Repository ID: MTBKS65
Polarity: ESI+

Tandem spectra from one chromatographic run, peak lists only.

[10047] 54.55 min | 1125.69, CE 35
Product m/z:
864.52 865.54 949.67 994.75 995.63 996.73 1038.71 1039.69 1062.83 1063.84 1066.61 1067.65 1096.66 1097.75 1106.65 1107.71
Relative intensity:
1.67 1.17 1.15 1.40 6.85 3.92 3.75 2.16 1.50 1.23 100.00 59.96 3.15 2.59 21.06 15.31

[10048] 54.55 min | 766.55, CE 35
Product m/z:
335.56 431.40 503.30 507.26 537.84 541.35 552.44 560.21 569.49 586.84 587.51 626.37 636.35 637.40 638.05 655.42 656.42 691.88 707.77 731.06 748.56 749.46
Relative intensity:
3.54 5.06 4.52 5.01 4.40 11.35 4.47 3.58 10.19 14.27 100.00 3.97 4.17 8.90 4.80 7.67 5.68 3.59 4.10 17.47 4.72 5.00

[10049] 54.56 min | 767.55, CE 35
Product m/z:
293.35 337.22 397.43 540.15 541.35 542.68 546.49 558.96 587.32 588.06 588.67 623.80 650.43 654.67 655.46 714.23 721.52 723.43 732.25 739.24 748.77 750.00
Relative intensity:
15.97 23.85 36.82 81.35 13.32 18.73 13.66 56.49 100.00 59.13 85.89 18.16 39.31 24.88 33.81 16.35 16.82 38.84 20.98 18.71 16.89 31.84

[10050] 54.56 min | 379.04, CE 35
Product m/z:
310.00 310.98
Relative intensity:
29.32 100.00

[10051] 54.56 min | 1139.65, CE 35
Product m/z:
879.47 914.50 1009.97 1010.66 1053.58 1081.59 1082.55 1111.60 1121.06 1121.67
Relative intensity:
1.20 1.32 1.13 3.39 2.71 100.00 1.32 2.96 2.87 40.21

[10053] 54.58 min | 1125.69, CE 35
Product m/z:
864.57 899.62 900.46 949.64 995.51 996.70 1038.71 1039.63 1062.84 1063.70 1066.15 1066.85 1067.72 1096.61 1097.74 1106.65 1107.65
Relative intensity:
2.65 1.76 1.06 1.41 7.67 6.09 2.93 3.60 1.10 1.49 19.43 100.00 65.14 3.61 2.96 24.58 21.98

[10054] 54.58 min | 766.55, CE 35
Product m/z:
309.39 329.34 335.66 392.60 425.38 461.19 475.51 488.70 540.26 541.51 551.54 569.61 587.45 636.30 649.38 655.37 656.55 661.76 691.96 713.63 731.24 748.82
Relative intensity:
5.57 2.24 2.26 2.27 2.42 3.75 2.84 4.96 4.84 2.83 4.02 9.55 100.00 2.24 3.15 2.43 12.44 2.55 3.61 3.20 14.67 7.35

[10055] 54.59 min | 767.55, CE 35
Product m/z:
335.64 336.44 379.37 478.44 484.21 508.24 511.22 569.62 587.80 588.59 606.62 619.57 627.20 645.57 655.39 657.31 682.00 721.18 723.36 732.52 740.37 749.02
Relative intensity:
14.33 13.72 12.24 15.81 21.26 14.78 14.42 22.02 51.86 100.00 19.64 19.36 25.76 14.21 57.76 13.96 15.60 16.96 14.97 13.67 34.72 27.81

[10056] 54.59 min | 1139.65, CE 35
Product m/z:
914.58 1010.64 1053.54 1080.99 1081.66 1082.70 1111.71 1121.65
Relative intensity:
1.86 4.13 3.40 11.94 100.00 1.10 2.91 44.75

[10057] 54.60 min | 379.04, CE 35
Product m/z:
310.13 311.02
Relative intensity:
36.16 100.00

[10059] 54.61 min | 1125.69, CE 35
Product m/z:
864.55 865.59 899.60 949.74 994.73 995.68 996.69 1038.58 1039.69 1062.71 1066.60 1067.65 1096.60 1097.83 1106.67 1107.69
Relative intensity:
2.01 1.58 1.48 1.43 1.41 8.82 6.62 2.57 3.57 1.20 100.00 79.39 3.19 3.15 21.41 20.00

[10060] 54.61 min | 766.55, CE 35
Product m/z:
309.31 335.29 357.28 411.44 475.44 485.28 523.43 569.49 587.39 609.06 621.35 633.44 637.47 655.42 656.31 664.85 722.47 723.58 731.31 747.53 748.63 749.40
Relative intensity:
4.62 8.39 2.53 3.73 5.73 3.79 2.63 18.49 100.00 2.87 3.92 2.42 4.54 4.60 5.83 2.96 6.29 2.62 7.40 3.88 8.40 9.53

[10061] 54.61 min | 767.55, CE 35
Product m/z:
255.50 331.25 458.37 540.39 541.08 558.31 559.54 570.48 587.48 588.40 627.34 637.58 655.48 669.44 670.41 681.41 721.42 732.50 736.40 739.53 749.34 750.49
Relative intensity:
11.15 12.71 12.68 17.87 11.85 11.34 24.60 16.98 37.28 100.00 14.27 14.69 65.33 17.52 11.16 11.55 21.03 21.75 12.60 16.92 11.69 12.29

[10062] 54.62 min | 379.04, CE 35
Product m/z:
310.01 310.94
Relative intensity:
28.27 100.00

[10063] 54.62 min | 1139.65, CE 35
Product m/z:
914.54 1010.61 1053.52 1081.57 1082.63 1111.64 1121.60
Relative intensity:
1.21 3.23 2.69 100.00 1.06 2.53 35.62

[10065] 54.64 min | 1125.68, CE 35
Product m/z:
863.59 864.45 899.60 950.68 995.67 996.62 1038.79 1039.66 1062.69 1063.77 1066.05 1066.71 1067.65 1096.73 1097.68 1106.04 1106.72 1107.73
Relative intensity:
1.29 2.80 1.99 1.10 9.19 3.75 2.99 2.70 1.82 2.23 19.32 100.00 78.03 3.27 2.81 1.58 27.22 19.64

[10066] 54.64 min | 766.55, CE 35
Product m/z:
227.09 301.29 307.31 309.41 335.47 337.23 455.48 477.37 569.49 587.46 612.44 637.41 648.82 656.30 677.59 713.36 720.44 730.54 731.25 739.69 747.46 749.27
Relative intensity:
2.91 3.32 5.23 3.41 2.48 5.12 3.70 6.48 20.64 100.00 4.25 6.81 5.71 9.97 2.76 3.79 2.45 3.86 12.90 4.61 3.45 12.02

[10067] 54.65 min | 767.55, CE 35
Product m/z:
305.35 336.30 507.26 542.48 558.36 570.34 587.52 588.52 598.66 611.84 627.75 631.15 643.52 655.53 657.41 669.47 670.65 698.86 721.21 732.52 739.72 750.58
Relative intensity:
17.48 18.30 10.08 20.89 15.14 45.92 24.52 100.00 13.75 16.70 10.24 11.91 9.71 25.95 9.44 12.70 14.73 17.20 11.50 9.84 14.15 21.40

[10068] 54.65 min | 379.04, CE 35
Product m/z:
310.00 311.04
Relative intensity:
31.88 100.00

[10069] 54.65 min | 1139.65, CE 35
Product m/z:
914.58 1010.60 1053.52 1081.60 1082.64 1111.67 1121.62
Relative intensity:
1.33 3.59 2.68 100.00 1.24 2.79 39.65

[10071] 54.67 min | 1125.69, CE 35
Product m/z:
864.58 865.67 899.48 900.62 950.73 995.53 996.67 1038.71 1039.73 1063.18 1063.85 1066.63 1067.65 1068.55 1096.66 1097.78 1106.70 1107.75
Relative intensity:
2.30 1.18 2.16 1.18 1.59 8.43 5.79 2.76 3.21 1.38 1.04 100.00 98.39 1.41 2.69 3.99 20.98 31.42

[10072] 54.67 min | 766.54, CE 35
Product m/z:
319.23 333.45 335.22 373.43 477.39 495.30 503.23 513.11 541.35 556.47 569.42 587.49 610.55 637.43 649.37 652.36 654.91 656.29 657.43 722.78 731.51 748.83
Relative intensity:
2.99 3.74 6.29 4.61 4.65 9.54 3.38 4.86 8.08 3.72 21.01 100.00 6.41 5.87 7.42 3.00 6.45 13.62 3.45 5.93 13.27 15.67

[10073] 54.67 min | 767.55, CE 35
Product m/z:
335.68 412.18 495.43 508.48 513.88 540.48 557.22 558.66 570.48 578.61 588.52 625.60 627.56 630.27 638.65 650.54 655.47 669.35 712.55 740.31 750.25 751.46
Relative intensity:
7.93 14.98 7.34 15.23 9.17 9.31 8.82 13.27 21.74 7.66 100.00 7.18 14.95 9.05 10.03 7.28 47.56 13.61 6.81 10.98 13.65 9.36

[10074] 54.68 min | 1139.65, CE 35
Product m/z:
879.43 914.41 1010.48 1053.61 1081.52 1082.64 1111.72 1121.61
Relative intensity:
1.03 1.32 3.81 2.42 100.00 1.72 2.57 37.62

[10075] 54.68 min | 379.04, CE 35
Product m/z:
310.01 310.97
Relative intensity:
28.22 100.00

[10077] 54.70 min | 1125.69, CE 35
Product m/z:
864.53 865.58 899.68 900.64 950.66 995.57 996.67 1039.81 1063.72 1065.89 1066.78 1067.70 1068.60 1096.63 1097.82 1106.66 1107.70
Relative intensity:
1.35 1.36 1.29 1.37 1.55 5.52 7.05 2.24 1.79 6.43 66.94 100.00 1.33 2.08 3.65 14.29 30.00

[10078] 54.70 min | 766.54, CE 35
Product m/z:
335.26 371.37 407.54 463.54 485.46 495.50 541.30 557.48 569.53 585.44 587.42 611.52 636.61 647.96 649.39 655.47 656.50 705.55 730.79 731.47 739.61 748.10
Relative intensity:
2.71 2.88 2.59 3.38 3.23 3.97 9.33 3.09 10.21 3.35 100.00 2.73 3.96 2.71 3.24 4.60 5.16 2.76 6.85 6.30 2.73 2.57

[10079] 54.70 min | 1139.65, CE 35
Product m/z:
914.49 1010.67 1053.60 1081.59 1082.55 1111.56 1121.62
Relative intensity:
1.57 4.22 2.98 100.00 1.29 3.08 37.21

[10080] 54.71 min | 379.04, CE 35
Product m/z:
310.04 310.98
Relative intensity:
35.50 100.00

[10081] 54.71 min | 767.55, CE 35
Product m/z:
339.31 453.28 471.39 514.47 540.49 542.30 567.35 570.81 587.35 588.43 626.29 627.58 636.56 654.27 655.49 657.62 669.04 721.47 739.64 740.48 748.31 749.34
Relative intensity:
16.89 13.96 11.42 20.12 25.93 13.71 12.45 20.74 10.69 82.71 12.21 22.01 14.82 12.65 100.00 12.56 31.62 28.44 22.29 29.44 14.40 12.81

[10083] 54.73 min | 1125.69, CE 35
Product m/z:
864.57 865.52 899.54 900.54 995.03 995.73 996.72 1038.87 1039.65 1062.91 1063.71 1065.90 1066.79 1067.67 1068.57 1096.60 1097.70 1106.61 1107.72
Relative intensity:
2.42 1.76 1.68 1.25 1.06 4.42 7.82 2.33 3.40 1.83 1.63 9.94 81.59 100.00 1.14 2.11 4.88 16.22 31.59

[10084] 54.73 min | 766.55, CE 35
Product m/z:
335.29 337.28 512.37 541.28 559.57 569.54 587.40 588.02 626.38 636.52 637.38 643.79 655.38 656.49 681.33 704.77 720.45 731.44 739.65 747.86 748.97 750.07
Relative intensity:
3.09 2.10 3.47 2.22 1.74 16.17 100.00 3.06 4.72 2.06 4.65 2.12 4.60 2.17 2.15 3.12 3.49 10.50 2.17 3.04 8.57 4.88

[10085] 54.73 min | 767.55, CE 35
Product m/z:
255.38 540.24 558.49 559.46 570.34 587.60 588.51 609.65 613.48 627.09 636.34 638.65 646.31 655.36 656.43 669.43 721.24 732.13 739.45 740.94 749.47 750.52
Relative intensity:
23.35 24.43 22.84 23.17 24.19 20.95 100.00 12.01 13.50 13.15 15.81 14.50 20.39 74.27 17.50 29.66 17.92 16.22 14.28 23.77 35.23 11.99

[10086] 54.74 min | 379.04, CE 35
Product m/z:
309.96 310.98
Relative intensity:
28.00 100.00

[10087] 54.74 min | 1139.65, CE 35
Product m/z:
914.57 1010.69 1053.73 1081.60 1082.53 1111.68 1121.65
Relative intensity:
1.09 3.60 3.15 100.00 1.40 2.58 37.72

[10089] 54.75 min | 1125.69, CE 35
Product m/z:
864.49 865.44 898.93 899.67 900.57 949.53 994.73 995.64 996.68 1038.70 1039.73 1062.76 1066.60 1067.66 1096.71 1097.75 1106.63 1107.66
Relative intensity:
1.50 1.19 1.09 1.65 1.35 1.54 1.54 7.32 5.05 3.16 2.53 1.54 100.00 81.84 3.27 3.28 19.64 22.62

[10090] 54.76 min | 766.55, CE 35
Product m/z:
310.87 333.06 335.02 416.06 495.40 501.81 503.64 512.40 569.62 586.88 587.53 621.17 623.68 631.63 637.23 649.76 656.36 708.60 713.85 731.33 735.65 736.96
Relative intensity:
6.67 6.93 5.41 5.41 13.83 6.51 7.03 4.87 24.73 18.02 100.00 4.53 5.32 7.06 12.39 6.04 13.68 5.34 6.23 33.18 4.75 6.32

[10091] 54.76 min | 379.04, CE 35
Product m/z:
309.97 310.96
Relative intensity:
29.98 100.00

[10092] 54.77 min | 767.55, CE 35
Product m/z:
326.99 337.43 356.26 365.22 496.39 540.39 558.44 559.11 564.98 587.64 588.52 654.36 655.47 657.45 667.56 669.31 672.87 721.17 739.59 740.51 749.81 759.28
Relative intensity:
6.73 7.34 6.35 11.60 8.17 9.19 25.66 10.74 6.24 17.36 100.00 9.55 39.11 14.18 8.53 9.92 6.21 8.33 11.49 6.50 7.09 9.44

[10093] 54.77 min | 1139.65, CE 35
Product m/z:
914.62 1010.65 1053.62 1081.51 1082.55 1111.70 1121.59
Relative intensity:
1.80 4.17 2.36 100.00 1.20 2.81 37.21

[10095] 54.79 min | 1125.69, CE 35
Product m/z:
864.69 865.66 882.55 899.59 949.47 950.89 994.58 995.58 996.72 1038.69 1039.66 1062.76 1063.73 1065.90 1066.70 1067.63 1096.59 1097.77 1106.65 1107.72
Relative intensity:
2.80 1.48 1.22 1.95 1.11 1.09 1.16 7.61 6.75 3.48 4.92 1.25 1.90 12.84 98.19 100.00 4.16 4.52 21.89 28.27

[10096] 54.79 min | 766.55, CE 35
Product m/z:
307.29 335.19 337.12 404.81 431.48 457.48 477.15 485.47 540.33 541.21 569.59 571.60 587.27 612.32 637.30 649.63 656.54 682.31 703.34 731.34 739.81 748.39
Relative intensity:
3.40 6.44 5.08 2.84 4.44 2.87 4.73 2.77 7.02 8.48 18.65 3.68 100.00 2.81 3.90 10.68 16.66 2.62 4.69 6.93 7.89 11.05

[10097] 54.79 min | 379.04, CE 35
Product m/z:
310.00 311.02
Relative intensity:
32.32 100.00

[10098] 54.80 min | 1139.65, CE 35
Product m/z:
914.66 1010.72 1053.54 1081.58 1111.58 1121.01 1121.66
Relative intensity:
1.26 2.65 3.51 100.00 3.56 3.95 34.13

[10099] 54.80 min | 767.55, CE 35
Product m/z:
227.41 309.39 439.37 485.31 513.26 540.00 541.37 558.69 588.07 588.72 606.51 609.23 626.50 631.42 655.33 657.36 664.27 667.56 669.50 682.27 682.92 694.62
Relative intensity:
18.37 28.34 15.44 16.38 14.43 33.94 16.09 20.53 88.72 100.00 14.89 20.18 28.83 41.19 78.71 36.28 12.43 14.34 19.17 13.85 15.93 16.15

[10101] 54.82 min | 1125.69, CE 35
Product m/z:
864.55 865.55 882.61 883.67 899.56 900.54 949.60 995.56 996.64 1038.65 1039.65 1062.71 1063.70 1066.60 1067.66 1096.70 1097.76 1106.64 1107.78
Relative intensity:
2.66 1.77 1.04 1.16 1.61 1.37 1.20 6.70 6.49 3.61 4.14 1.03 1.75 100.00 98.63 2.53 4.26 21.41 25.32

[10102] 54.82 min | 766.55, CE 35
Product m/z:
315.16 335.26 337.18 443.73 512.37 513.47 540.13 553.69 569.40 582.32 587.47 589.59 612.73 631.62 637.52 655.71 656.53 681.19 706.90 731.55 739.80 748.75
Relative intensity:
4.17 4.82 4.38 4.60 3.63 7.97 7.02 7.02 19.71 6.09 100.00 5.03 5.18 5.59 16.47 5.75 7.09 4.32 5.59 6.60 5.32 9.56

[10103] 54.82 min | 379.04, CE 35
Product m/z:
309.98 310.95
Relative intensity:
34.13 100.00

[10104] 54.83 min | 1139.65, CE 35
Product m/z:
879.51 1010.01 1010.75 1053.61 1081.02 1081.66 1082.59 1111.63 1121.65 1122.64
Relative intensity:
1.10 1.28 3.27 2.97 10.64 100.00 2.24 3.65 41.99 1.27

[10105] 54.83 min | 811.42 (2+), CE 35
Product m/z:
665.83 666.46 680.16 681.04 722.61 723.52 728.03 736.36 737.00 738.08 788.15 788.90 792.78 793.60 801.83 994.39 1065.47 1066.50 1164.53 1165.54 1221.60 1222.61
Relative intensity:
7.49 10.59 70.85 13.24 15.26 4.67 6.81 65.28 100.00 4.26 27.69 5.42 3.52 11.95 7.35 3.95 8.66 5.44 22.66 14.92 8.75 8.51

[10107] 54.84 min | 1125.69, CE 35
Product m/z:
864.48 865.61 899.55 900.54 950.62 994.71 995.67 996.62 1038.66 1039.64 1062.79 1063.76 1065.93 1066.66 1067.64 1096.66 1097.72 1106.63 1107.67
Relative intensity:
3.01 1.40 1.61 1.19 1.00 1.35 7.12 5.90 4.16 2.35 1.69 1.44 14.82 100.00 72.07 4.52 2.34 26.86 21.63

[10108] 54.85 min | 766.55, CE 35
Product m/z:
227.18 255.26 335.21 499.66 503.45 523.42 540.48 569.30 587.47 627.26 637.47 649.63 654.81 655.62 656.41 720.61 731.19 735.50 738.35 739.66 740.58 749.21
Relative intensity:
4.49 4.33 3.68 3.75 4.79 4.04 6.43 8.72 100.00 4.84 9.81 5.61 4.71 3.46 12.04 4.45 14.03 3.46 4.97 8.76 7.24 7.18

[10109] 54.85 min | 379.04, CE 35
Product m/z:
309.99 310.94
Relative intensity:
32.32 100.00

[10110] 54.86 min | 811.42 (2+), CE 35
Product m/z:
308.24 665.78 666.46 680.10 681.02 722.70 727.69 728.66 736.65 737.48 788.18 788.97 793.56 801.80 994.33 1065.48 1066.61 1164.66 1165.62 1166.62 1221.62 1222.64
Relative intensity:
2.78 6.48 7.75 52.10 8.72 14.36 4.47 2.90 100.00 21.02 17.83 4.35 7.88 4.17 3.05 6.84 5.85 13.72 10.97 3.33 4.03 4.04

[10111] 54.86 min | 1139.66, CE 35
Product m/z:
914.49 1010.57 1053.77 1081.56 1082.71 1111.70 1121.60
Relative intensity:
1.18 4.22 2.67 100.00 1.51 2.44 37.82

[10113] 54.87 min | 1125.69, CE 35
Product m/z:
864.57 865.53 899.62 949.70 994.81 995.68 996.64 1038.70 1039.70 1062.79 1066.57 1067.62 1096.60 1097.77 1106.66 1107.65
Relative intensity:
1.54 1.12 1.15 1.16 1.26 5.68 3.89 2.89 1.97 1.08 100.00 56.88 3.11 2.35 20.48 15.34

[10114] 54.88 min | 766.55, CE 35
Product m/z:
275.07 309.35 337.22 385.67 432.31 433.48 495.41 507.23 540.28 569.30 587.44 637.33 638.25 653.53 655.60 656.42 680.31 706.58 731.63 739.41 748.34 749.56
Relative intensity:
4.75 5.17 16.53 4.01 4.83 4.01 4.11 9.94 5.18 23.40 100.00 8.21 4.10 3.88 5.53 15.55 4.10 4.17 6.54 4.57 5.14 6.61

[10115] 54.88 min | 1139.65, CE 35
Product m/z:
1010.70 1053.62 1081.61 1082.61 1111.74 1121.63
Relative intensity:
3.52 2.43 100.00 1.35 2.93 38.26

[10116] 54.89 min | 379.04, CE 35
Product m/z:
309.92 311.00
Relative intensity:
31.05 100.00

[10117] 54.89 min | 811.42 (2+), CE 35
Product m/z:
308.13 665.85 666.60 680.15 680.88 722.72 723.52 728.34 736.76 737.46 788.34 789.07 793.24 794.01 994.46 995.44 1065.51 1066.51 1164.55 1165.59 1221.72 1222.66
Relative intensity:
4.06 6.56 12.07 45.61 11.81 10.83 3.96 4.53 100.00 28.69 16.30 5.41 5.94 3.79 3.28 3.61 4.75 6.85 12.04 16.42 5.49 6.48

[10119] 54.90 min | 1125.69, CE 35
Product m/z:
863.83 864.55 865.39 899.57 900.73 949.76 994.62 995.62 996.64 1038.64 1039.62 1062.73 1063.75 1066.03 1066.72 1067.63 1096.66 1097.75 1106.67 1107.68
Relative intensity:
1.51 1.94 1.08 1.95 1.04 1.49 1.45 7.48 5.55 3.86 3.05 1.41 1.31 15.80 100.00 82.47 3.06 3.03 26.78 22.30

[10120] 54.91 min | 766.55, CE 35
Product m/z:
255.40 316.43 337.46 351.42 447.40 541.26 569.31 587.50 627.01 636.38 639.04 649.08 651.45 654.30 656.55 692.38 713.49 720.52 730.26 731.46 740.70 748.82
Relative intensity:
4.89 5.47 5.65 5.28 4.79 9.92 21.79 100.00 11.91 5.59 6.46 5.70 7.09 8.77 16.97 7.08 5.91 4.85 4.76 16.30 7.69 7.19

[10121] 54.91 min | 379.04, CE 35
Product m/z:
310.15 311.03
Relative intensity:
48.29 100.00
